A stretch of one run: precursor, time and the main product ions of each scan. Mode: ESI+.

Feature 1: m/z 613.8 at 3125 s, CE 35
• 595.6  100

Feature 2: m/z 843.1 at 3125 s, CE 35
• 406.4  21
• 524.4  99
• 724.7  63
• 798.6  100

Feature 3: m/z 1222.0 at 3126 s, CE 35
• 990.2  54
• 1050.8  23
• 1090.4  100
• 1222.2  43

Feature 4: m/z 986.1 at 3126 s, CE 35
• 354.4  100

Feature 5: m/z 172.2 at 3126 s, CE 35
• 131.0  35
• 154.2  100
• 154.9  10

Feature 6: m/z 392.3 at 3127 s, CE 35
• 128.2  50
• 149.5  51
• 167.1  81
• 229.2  37
• 244.3  45
• 279.0  91
• 292.9  36
• 297.4  36
• 299.3  76
• 346.3  35
• 348.4  16
• 357.1  81
• 374.6  100

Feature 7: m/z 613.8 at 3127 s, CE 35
• 499.1  58
• 516.3  31
• 568.5  100
• 576.4  80

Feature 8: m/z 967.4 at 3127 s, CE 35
• 902.3  100

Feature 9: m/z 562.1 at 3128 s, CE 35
• 338.1  49
• 458.1  53
• 517.9  100
• 545.3  53

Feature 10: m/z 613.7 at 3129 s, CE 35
• 304.9  100
• 358.6  39
• 477.3  63
• 537.1  39
• 567.7  72
• 578.0  69
• 595.7  96

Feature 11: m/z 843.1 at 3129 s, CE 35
• 413.2  33
• 812.4  100

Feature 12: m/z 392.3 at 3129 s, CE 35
• 149.0  50
• 150.0  73
• 167.0  100
• 168.1  76
• 196.1  11
• 256.0  24
• 279.5  26
• 280.2  44
• 329.1  44
• 357.1  28
• 374.2  23

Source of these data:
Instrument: LTQ-FT (Thermo Fisher Scientific)
Sample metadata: blank injection
Dataset: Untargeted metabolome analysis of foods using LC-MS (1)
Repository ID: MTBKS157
